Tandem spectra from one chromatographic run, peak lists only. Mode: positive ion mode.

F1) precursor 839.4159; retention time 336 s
strong (>30%): 284.1239 397.2065 643.3297
medium (5-30%): 245.1133 256.1291 285.1275 369.2118 480.2094 496.2755 644.3329

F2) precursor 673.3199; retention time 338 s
strong (>30%): 244.1295
medium (5-30%): 147.0775 227.1048 245.1318 267.1346
weak (<5%): 130.0529 229.1540 268.1407 430.1995

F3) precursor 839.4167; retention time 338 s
strong (>30%): 245.1154 284.1251 369.2117 397.2077 643.3303
medium (5-30%): 229.1557 256.1296 398.2121 496.2762 644.3365

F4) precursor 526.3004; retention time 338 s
strong (>30%): 215.1382 227.1551 229.1565 245.1130 312.1704 395.2303 413.2152 526.2955
medium (5-30%): 171.0928 187.1057

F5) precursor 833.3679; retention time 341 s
strong (>30%): 260.1241 411.1872
medium (5-30%): 136.0775 185.0926 261.1272 340.1491 383.1927 412.1883 423.1860 574.2546

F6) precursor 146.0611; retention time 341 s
strong (>30%): 117.0593 118.0672
medium (5-30%): 119.0688 146.0624

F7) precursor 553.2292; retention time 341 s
strong (>30%): 229.1549
medium (5-30%): 120.0824 166.0877 181.0960 183.1495 209.0928 230.1581 231.1127 277.1177 551.3346

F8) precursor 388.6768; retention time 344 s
strong (>30%): 136.0768 197.1285 203.1027 225.1239 340.1492
medium (5-30%): 185.0923 198.1325 204.1048 229.1172 341.1535

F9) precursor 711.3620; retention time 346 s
strong (>30%): 428.2141
medium (5-30%): 212.1395 226.1181 229.1560 323.1711 331.1624 429.2175 599.3174 673.3376 698.3846

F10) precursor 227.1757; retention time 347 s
strong (>30%): 154.1599 182.1555
medium (5-30%): 98.0989 112.1143 113.0354 114.0928 155.1635 183.1567 199.1813 227.1764

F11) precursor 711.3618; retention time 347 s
strong (>30%): 428.2137
medium (5-30%): 212.1399 229.1544 323.1716 331.1614 391.2340 429.2177 599.3207 673.3384 698.3865

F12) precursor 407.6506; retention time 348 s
strong (>30%): 197.1310
medium (5-30%): 120.0841 136.0778 141.0665 225.1228 298.1093 324.1248 342.1351 345.1125 364.1331

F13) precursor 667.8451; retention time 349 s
strong (>30%): 244.1297 341.1808
medium (5-30%): 147.0773 245.1284 278.1481 296.1606 342.1831 419.2266 526.2675 599.3210

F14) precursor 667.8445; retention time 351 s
strong (>30%): 244.1293 341.1811
medium (5-30%): 229.1564 245.1285 278.1493 342.1852 526.2662 599.3185 600.3236 665.3275

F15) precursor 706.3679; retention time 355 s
strong (>30%): 230.1138 411.2226
medium (5-30%): 231.1174 312.1539 337.2229 365.2171 383.2290 574.2880 594.3240 609.3412

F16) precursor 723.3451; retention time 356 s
strong (>30%): 229.1549 440.2504
medium (5-30%): 212.1025 230.1578 289.1037 360.1393 439.2902 441.2516 534.2186 647.3029

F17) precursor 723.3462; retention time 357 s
strong (>30%): 229.1547 440.2500
medium (5-30%): 212.1028 230.1569 289.1028 360.1388 439.2924 534.2170 647.3071 720.3588

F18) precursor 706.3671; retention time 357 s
strong (>30%): 230.1137 411.2227
medium (5-30%): 213.0898 229.1535 231.1184 337.2224 365.2184 383.2294 594.3214 609.3470

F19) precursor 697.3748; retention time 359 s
strong (>30%): 217.1186 229.1536 244.1310 245.1176 267.1347
medium (5-30%): 183.1511 197.1318 212.1051 380.2174 481.2663

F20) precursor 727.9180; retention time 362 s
strong (>30%): 215.1403 229.1548 244.1282
medium (5-30%): 169.1338 197.1285 230.1172 245.1239 272.1597 437.2016 440.2483

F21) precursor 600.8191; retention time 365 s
strong (>30%): 229.1541 383.2285
medium (5-30%): 183.1502 211.1437 217.1334 247.1194 275.1131 286.1768 384.2324 411.2222

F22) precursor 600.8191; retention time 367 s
strong (>30%): 183.1502 211.1460 229.1538 245.1353 247.1201 275.1145 326.2055 360.1930 383.2268 411.2261

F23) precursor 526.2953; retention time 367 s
strong (>30%): 245.1133 342.1811
medium (5-30%): 120.0832 197.1663 217.1327 225.1588 246.1161 427.2711 455.2649 472.2952

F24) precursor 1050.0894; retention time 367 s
strong (>30%): 245.1127 583.3218 807.4769 827.4301 828.4332
medium (5-30%): 373.1711 455.2633 584.3231 808.4786 829.4316

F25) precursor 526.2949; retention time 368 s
strong (>30%): 197.1645 245.1137 342.1811
medium (5-30%): 120.0842 225.1604 246.1184 343.1822 427.2715 455.2641 523.2524

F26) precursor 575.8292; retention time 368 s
strong (>30%): 197.1647 215.1396 222.1217 225.1582 227.1029 229.1182 326.2074 342.1803 344.1796 455.2691

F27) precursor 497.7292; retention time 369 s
strong (>30%): 116.0718 136.0771 229.1557 233.1268 244.0913 248.0915 261.1241 359.1186
medium (5-30%): 120.0835 279.1319

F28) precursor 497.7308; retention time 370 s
strong (>30%): 116.0718 136.0763 229.1550 233.1301 359.1214
medium (5-30%): 120.0836 245.1268 248.0853 261.1245 279.1374

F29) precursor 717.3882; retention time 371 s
strong (>30%): 245.1134 409.2073 508.2758 583.3226
medium (5-30%): 169.1346 246.1163 381.2119 455.2656 584.3272 607.3439

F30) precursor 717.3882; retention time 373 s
strong (>30%): 245.1134 409.2072 508.2776 583.3237
medium (5-30%): 310.1406 381.2121 455.2644 480.2798 509.2785 584.3270

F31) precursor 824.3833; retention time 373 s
strong (>30%): 229.1552 440.2503 491.1761 562.2147
medium (5-30%): 212.1039 441.2541 473.1670 492.1799 534.2186 647.3030

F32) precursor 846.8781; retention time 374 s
strong (>30%): 217.0830 229.1539 234.1101 247.1108 454.1960 595.2781 670.3408 671.3440 693.2487 757.3679

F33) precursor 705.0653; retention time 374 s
strong (>30%): 245.1134 583.3232
medium (5-30%): 226.1541 229.1549 244.1288 246.1180 254.1524 342.1812 584.3225 644.0087

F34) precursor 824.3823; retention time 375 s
strong (>30%): 229.1542 440.2504 491.1760 562.2161
medium (5-30%): 212.1026 230.1580 473.1673 492.1814 534.2190 647.3004

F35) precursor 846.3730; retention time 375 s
strong (>30%): 234.1080 595.2743 670.3411 671.3433 693.2528
medium (5-30%): 216.0988 245.1128 324.1580 473.2753 757.3764

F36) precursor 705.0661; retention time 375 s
strong (>30%): 229.1548 245.1144
medium (5-30%): 212.1020 226.1549 244.1282 245.0795 254.1472 330.1270 440.2467 583.3229

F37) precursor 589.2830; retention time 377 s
strong (>30%): 132.1022 173.0582 189.1249 240.1340 258.1445 263.1418 286.1378 304.1519 360.1962
medium (5-30%): 145.0640

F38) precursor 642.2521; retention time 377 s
strong (>30%): 167.0822 195.0765
medium (5-30%): 147.0789 168.0862 185.0565 229.1568 245.0776 262.1031 353.1571 381.1536

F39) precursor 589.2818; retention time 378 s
strong (>30%): 132.1030 145.0620 173.0572 189.1248 240.1358 258.1457 263.1372 286.1376 304.1493
medium (5-30%): 360.1915

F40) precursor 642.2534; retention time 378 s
strong (>30%): 167.0820 195.0767
medium (5-30%): 168.0855 183.1507 196.0787 229.1548 245.0752 262.1064 353.1618 381.1591

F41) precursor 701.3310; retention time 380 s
strong (>30%): 229.1557
medium (5-30%): 212.1034 215.1400 230.1158 244.1300 245.1117 263.1367 316.1133 440.2448 647.3007

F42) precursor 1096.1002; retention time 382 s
strong (>30%): 344.1807
medium (5-30%): 345.1867 472.2415 506.2176 537.3041 583.3265 584.3254 638.3428 926.5067 927.5092

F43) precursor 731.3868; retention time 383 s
strong (>30%): 229.1566 245.1129 437.2026 536.2711 583.3192
medium (5-30%): 227.1029 230.1115 342.1786 409.2045 440.2514

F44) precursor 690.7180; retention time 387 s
strong (>30%): 229.1545 245.1137
medium (5-30%): 195.1141 212.1014 246.1178 342.1769 406.1931 455.2650 583.3190 638.3559

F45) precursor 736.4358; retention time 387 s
strong (>30%): 406.1931
medium (5-30%): 244.1306 307.1247 407.1957
weak (<5%): 211.1453 229.1520 230.1127 245.1163 308.1302 408.1922

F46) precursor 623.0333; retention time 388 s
strong (>30%): 477.9887 540.0052 623.0322
medium (5-30%): 331.9525 393.9712 415.9725 455.9878 475.9924 541.0077 558.0190

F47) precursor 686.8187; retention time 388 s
strong (>30%): 229.1547
medium (5-30%): 120.0818 212.1034 230.1126 244.1307 245.1115 406.1950 440.2482 453.1613 534.2172

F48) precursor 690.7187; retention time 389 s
strong (>30%): 229.1550 245.1132
medium (5-30%): 212.1030 230.1614 244.1296 246.1194 342.1799 406.1957 583.3245 584.3334

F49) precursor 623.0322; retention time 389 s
strong (>30%): 477.9886 540.0059 623.0306
medium (5-30%): 273.1345 393.9681 415.9719 455.9876 475.9921 541.0093 558.0158

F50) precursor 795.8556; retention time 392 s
strong (>30%): 428.2159
medium (5-30%): 116.0719 229.1576 230.1168 244.1280 245.1140 246.1435 324.1544 429.2174 569.2949

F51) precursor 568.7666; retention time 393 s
strong (>30%): 186.1243 201.1232 284.1246
medium (5-30%): 214.1176 229.1539 230.1153 231.0979 312.1561 369.2120 397.2080

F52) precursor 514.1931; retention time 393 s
strong (>30%): 167.0818 195.0752
medium (5-30%): 120.0842 130.0509 168.0834 170.0601 227.1176 229.1534 245.1132 255.1086

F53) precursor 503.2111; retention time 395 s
strong (>30%): 184.0751 229.0980
medium (5-30%): 183.0934 185.0809 188.0697 202.1587 230.1011 259.1821 328.1706 388.2202

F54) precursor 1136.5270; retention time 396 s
strong (>30%): 397.2081 610.3204 825.4352 923.4138 924.4105 1136.5304
medium (5-30%): 496.2746 709.3870 826.4435 1038.5458

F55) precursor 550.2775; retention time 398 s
strong (>30%): 230.1141 337.2240
medium (5-30%): 155.0828 183.1486 213.0864 240.1662 252.1343 338.2228 359.1595 365.2184

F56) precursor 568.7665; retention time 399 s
strong (>30%): 186.1241 201.1240 284.1238 397.2073
medium (5-30%): 141.1030 169.0980 214.1181 312.1544 369.2118 496.2763

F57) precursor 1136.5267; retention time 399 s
strong (>30%): 397.2079 825.4329 923.4116 924.4123 1136.5236
medium (5-30%): 496.2737 610.3192 709.3860 826.4379 1038.5437

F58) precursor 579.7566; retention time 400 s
strong (>30%): 186.1241
medium (5-30%): 141.1026 169.0990 187.1274 201.1236 214.1187 229.1527 284.1230 312.1548 397.2047

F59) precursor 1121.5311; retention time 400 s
strong (>30%): 1121.5333
medium (5-30%): 230.1141 245.1114 337.2242 365.2241 366.2220 583.3184 594.3259 595.3259 926.4876

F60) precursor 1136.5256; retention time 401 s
strong (>30%): 397.2071 496.2759 825.4375 923.4135 924.4217 1136.5278
medium (5-30%): 610.3199 709.3888 826.4415 1038.5537

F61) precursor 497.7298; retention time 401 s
strong (>30%): 116.0732 136.0770 233.1285
medium (5-30%): 185.0551 229.1538 244.0913 248.0880 261.1219 359.1203 478.1881

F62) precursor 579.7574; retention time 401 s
strong (>30%): 186.1247
medium (5-30%): 127.0874 141.1044 169.0984 187.1273 201.1211 214.1201 245.1149 284.1219 397.2065

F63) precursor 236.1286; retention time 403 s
strong (>30%): 120.0822
medium (5-30%): 103.0556 121.0866
weak (<5%): 110.0753 130.0729 131.0529 131.0911 136.0813 166.0943 167.0973

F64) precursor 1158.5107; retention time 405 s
strong (>30%): 1158.5081
medium (5-30%): 230.1151 245.1014 274.0919 292.0993 326.2072 825.4542 1060.5215 1060.5613 1061.5084

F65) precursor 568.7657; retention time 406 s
strong (>30%): 186.1240 201.1232 284.1233 397.2068
medium (5-30%): 141.1032 169.0979 214.1186 312.1547 369.2126 496.2756

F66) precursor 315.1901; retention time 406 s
strong (>30%): 152.0580
medium (5-30%): 110.0952 127.1206 130.0662 135.0292 153.0428 155.1174 156.0886 167.0879 184.0790

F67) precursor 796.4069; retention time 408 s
strong (>30%): 211.1439 217.1205 312.1908 366.1629
medium (5-30%): 183.1505 229.1548 318.1715 510.2954 528.3017 580.2969

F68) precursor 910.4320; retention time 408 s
strong (>30%): 910.4323
medium (5-30%): 229.1543 244.1293 797.3475 798.3674
weak (<5%): 344.1835 385.2346 405.2133 649.3259 650.3236

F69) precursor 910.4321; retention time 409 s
strong (>30%): 910.4344
medium (5-30%): 797.3480
weak (<5%): 229.1545 230.1100 244.1315 245.1173 326.2060 383.2253 649.3303 798.3500

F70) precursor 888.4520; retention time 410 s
strong (>30%): 229.1546 383.2275
medium (5-30%): 155.0835 230.1574 286.1758 344.1792 359.1618 384.2297 506.2276
weak (<5%): 360.1676

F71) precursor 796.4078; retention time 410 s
strong (>30%): 211.1452 217.1178 312.1933 318.1668 366.1676
medium (5-30%): 183.1485 215.1390 245.1126 479.2502 528.3002

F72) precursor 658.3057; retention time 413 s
strong (>30%): 245.1142 267.1330
medium (5-30%): 227.1060 229.1561 246.1161 268.1397
weak (<5%): 183.1469 215.1401 263.1471 303.1833

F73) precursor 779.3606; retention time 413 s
strong (>30%): 229.1570 244.1300 680.2876 779.3600
medium (5-30%): 116.0723 197.1302 226.1155 230.1126 309.1753 681.3032

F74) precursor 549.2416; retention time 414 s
strong (>30%): 229.1546 241.0810
medium (5-30%): 195.0746 230.1557 240.0983 244.0933 258.1092 355.1250 369.1407 501.1991

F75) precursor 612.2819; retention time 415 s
strong (>30%): 186.1238 214.1191 244.1284 280.1447 284.1241 397.2052
medium (5-30%): 227.0826 229.1576 288.1538 308.1343

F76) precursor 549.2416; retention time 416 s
strong (>30%): 229.1544
medium (5-30%): 101.0718 213.0872 230.1568 240.0985 241.0796 244.0946 355.1233 369.1434 484.1628

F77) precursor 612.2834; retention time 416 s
strong (>30%): 186.1253 280.1472
medium (5-30%): 136.0795 214.1191 229.1553 244.1269 284.1253 369.2107 397.2080 496.2774

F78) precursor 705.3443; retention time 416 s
strong (>30%): 688.3110 705.3434
medium (5-30%): 229.1558 230.1141 375.2406 448.2365 464.2479 591.3081 616.3327 689.3137

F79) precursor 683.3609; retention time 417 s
strong (>30%): 230.1139
medium (5-30%): 213.0879 231.1169 355.1876 622.0296
weak (<5%): 133.0626 244.1301 327.1886 329.1796 356.1930

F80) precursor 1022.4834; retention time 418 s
strong (>30%): 496.2755 924.5079 1022.4826
medium (5-30%): 245.1163 284.1229 383.1920 583.3282 595.3528 724.3832 925.5004

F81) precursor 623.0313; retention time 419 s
strong (>30%): 477.9888 540.0057 558.0161 623.0323
medium (5-30%): 393.9710 413.9767 415.9739 455.9869 475.9910 541.0100

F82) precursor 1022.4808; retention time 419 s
strong (>30%): 496.2781 595.3426 924.5047 1022.4811
medium (5-30%): 245.1128 284.1252 383.1905 397.2050 468.2781 497.2769

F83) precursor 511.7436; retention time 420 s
strong (>30%): 201.1235 245.1147 266.1505 284.1232 312.1548 369.2123 397.2078
medium (5-30%): 229.1199 285.1240 468.2785

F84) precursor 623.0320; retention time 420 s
strong (>30%): 477.9877 540.0060 558.0169 623.0313
medium (5-30%): 331.9527 393.9703 413.9772 415.9711 455.9852 475.9932

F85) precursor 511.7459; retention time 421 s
strong (>30%): 201.1246 245.1135 284.1216 312.1561 369.2144 397.2057 496.2740
medium (5-30%): 197.1278 283.1286 383.1916

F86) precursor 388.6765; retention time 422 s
strong (>30%): 136.0768 197.1290 203.1031
medium (5-30%): 137.0799 159.0778 185.0929 198.1331 204.1050 225.1240 383.1956

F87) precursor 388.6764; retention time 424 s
strong (>30%): 136.0775 197.1290 203.1036
medium (5-30%): 141.0680 159.0774 185.0922 198.1332 204.1054 225.1227 340.1490

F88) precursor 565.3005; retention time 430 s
strong (>30%): 193.0982 221.0937 226.1200 230.1133
medium (5-30%): 186.1246 194.1028 231.1147 339.2006 446.2050 468.2497

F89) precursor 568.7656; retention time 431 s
strong (>30%): 186.1234 193.1008 221.0932 226.1167 230.1141 231.1178 397.2054
medium (5-30%): 201.1230 213.0858 284.1229

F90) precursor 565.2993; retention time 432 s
strong (>30%): 193.0976 221.0912 226.1177 230.1149 468.2475
medium (5-30%): 201.1246 213.0871 231.1191 284.1208 446.2044

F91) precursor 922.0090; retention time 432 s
strong (>30%): 922.0156
medium (5-30%): 203.0999 212.1037 229.1496 244.1378 245.1136 292.1028 344.1768 440.2436 798.3279

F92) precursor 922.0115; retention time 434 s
strong (>30%): 922.0168
medium (5-30%): 215.1330 229.1544 230.1159 244.1431 245.1191 274.0875 340.1776 341.1853 552.2806

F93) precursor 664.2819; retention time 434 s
strong (>30%): 136.0770 203.1044
medium (5-30%): 137.0824 197.1315 199.1104 204.1069 229.1560 351.1988
weak (<5%): 226.1193 411.2005

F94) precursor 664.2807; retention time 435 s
strong (>30%): 136.0761 203.1032
medium (5-30%): 119.0507 137.0796 201.1191 204.1057 229.1505 244.1325 267.1325 622.0229

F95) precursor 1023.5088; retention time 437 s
strong (>30%): 1023.5130
medium (5-30%): 169.1332 197.1393 229.1577 245.1127 383.1927 496.2772 595.3538 827.4343 924.4982

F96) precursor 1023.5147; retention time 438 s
strong (>30%): 1023.5165
medium (5-30%): 229.1552 244.1358 245.1119 383.1937 383.2267 397.2122 496.2851 910.4482 924.5123

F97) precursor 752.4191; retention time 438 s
strong (>30%): 229.1538 231.0806 244.1286 315.2065 440.2509 474.1635
medium (5-30%): 201.1225 287.2101 316.2096 511.3217

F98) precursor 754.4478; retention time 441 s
strong (>30%): 201.1254 244.1301 287.2097 315.2045
medium (5-30%): 169.1335 229.1543 231.0807 244.0940 412.2587 440.2515

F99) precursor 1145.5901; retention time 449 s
strong (>30%): 1145.5858
medium (5-30%): 227.1047 229.1551 244.1340 344.1828 360.1934 456.2109 583.3276
weak (<5%): 229.1343 312.1981

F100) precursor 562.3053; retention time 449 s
strong (>30%): 227.1024 229.1540 344.1799
medium (5-30%): 120.0797 199.1100 217.1317 229.1202 245.1311 295.1703 392.2141

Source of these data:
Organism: Cutibacterium acnes
Instrument: maXis
Treatment: monoculture
Material: culture supernatant XAD16 extract
Setting: anaerobic culture
Method: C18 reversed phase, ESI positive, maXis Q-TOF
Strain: KPA171202
Medium: BHI liquid medium
Data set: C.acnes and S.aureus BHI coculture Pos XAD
